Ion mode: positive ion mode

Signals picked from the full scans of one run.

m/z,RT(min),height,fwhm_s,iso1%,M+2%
146.985,18.21,6.1e0,3,-,-
250.866,18.21,6.1e0,4,-,-
112.956,18.21,2.3e1,4,-,-
244.868,18.21,2.2e1,5,-,-
451.808,18.21,4.1e0,4,-,-
108.967,18.22,9.1e0,5,-,-
130.009,18.22,9.1e0,4,-,-
127.454,18.22,2.0e0,3,-,-
341.836,18.23,4.1e0,6,-,-
318.798,18.24,1.9e1,6,-,-
149.958,18.24,1.4e1,3,-,-
238.372,18.24,1.0e1,3,-,-
101.965,18.25,4.9e0,3,-,-
141.757,18.25,4.1e0,4,-,-
171.159,18.26,4.1e0,4,-,-
151.966,18.26,3.0e0,5,-,-
112.961,18.27,2.7e1,6,-,-
131.974,18.27,1.2e1,7,-,-
143.039,18.27,7.3e0,3,-,-
180.991,18.27,7.1e0,6,-,-
274.884,18.27,5.1e0,3,-,-
234.950,18.27,1.1e1,2,-,-
149.953,18.28,1.2e1,10,-,-
171.996,18.28,1.1e1,4,-,-
100.936,18.28,7.1e0,4,-,-
149.030,18.28,3.0e0,5,-,-
408.789,18.29,3.0e1,6,-,-
153.953,18.30,7.7e0,6,-,-
107.952,18.30,7.1e0,4,-,-
187.961,18.30,7.1e0,7,-,-
105.956,18.31,5.1e0,3,-,-
183.974,18.31,5.1e0,7,-,-
144.935,18.31,4.1e0,4,-,-
127.965,18.31,4.1e0,4,-,-
260.881,18.32,1.1e1,6,-,-
125.973,18.32,6.1e0,6,-,-
109.019,18.32,3.0e0,5,-,-
161.978,18.32,2.0e0,3,-,-
304.893,18.32,1.4e1,6,-,-
131.939,18.32,9.1e0,4,-,-
254.868,18.32,5.9e0,4,-,-
124.958,18.32,5.1e0,3,-,-
117.938,18.33,2.1e1,2,-,-
158.004,18.33,1.6e1,5,-,-
146.948,18.34,1.1e1,4,-,-
100.017,18.34,3.0e0,6,-,-
142.909,18.34,3.0e0,2,-,-
140.998,18.35,9.1e0,7,-,-
101.971,18.35,6.6e0,4,-,-
435.742,18.35,4.1e0,5,-,-
118.944,18.36,2.3e1,3,-,-
111.020,18.36,1.5e1,3,-,-
293.849,18.36,6.1e0,4,-,-
408.794,18.37,2.4e1,5,-,-
112.958,18.37,1.9e1,7,-,-
136.464,18.37,3.0e0,5,-,-
153.955,18.38,4.7e0,3,-,-
111.977,18.38,2.5e1,4,-,-
193.932,18.38,1.0e1,6,-,-
144.990,18.38,5.1e0,7,-,-
137.989,18.39,5.1e0,5,-,-
303.887,18.40,1.7e1,5,-,-
290.875,18.41,4.5e0,3,-,-
215.871,18.41,2.0e0,5,-,-
135.952,18.42,1.4e1,4,-,-
236.938,18.42,8.1e0,8,-,-
509.748,18.43,6.1e0,3,-,-
164.954,18.44,4.1e0,5,-,-
125.959,18.45,6.1e0,6,-,-
143.964,18.46,3.7e1,8,-,-
139.029,18.46,6.1e0,2,-,-
478.714,18.46,3.0e0,4,-,-
107.957,18.47,1.3e1,9,-,-
217.858,18.47,6.1e0,10,-,-
412.775,18.48,7.1e0,4,-,-
118.947,18.49,2.7e1,6,-,-
262.866,18.49,1.1e1,7,-,-
235.867,18.49,8.9e0,6,-,-
297.089,18.49,5.1e0,5,-,-
298.077,18.49,3.0e0,5,-,-
135.944,18.49,1.3e1,4,-,-
138.976,18.52,6.1e0,4,-,-
185.987,18.52,5.1e0,4,-,-
111.971,18.53,1.8e1,9,-,-
303.886,18.54,1.2e1,9,-,-
125.972,18.54,1.0e1,4,-,-
126.966,18.54,6.4e0,4,-,-
137.967,18.55,8.4e0,5,-,-
102.012,18.55,5.9e0,11,-,-
244.887,18.55,4.1e0,4,-,-
143.964,18.56,3.4e1,4,-,-
103.960,18.57,5.1e0,4,-,-
116.951,18.57,2.0e0,5,-,-
163.948,18.58,1.6e1,7,-,-
114.974,18.58,1.4e1,4,-,-
111.026,18.58,9.1e0,3,-,-
276.899,18.59,1.1e1,5,-,-
142.963,18.60,3.3e1,9,-,-
184.990,18.60,7.3e0,8,-,-
264.863,18.60,3.5e0,6,-,-
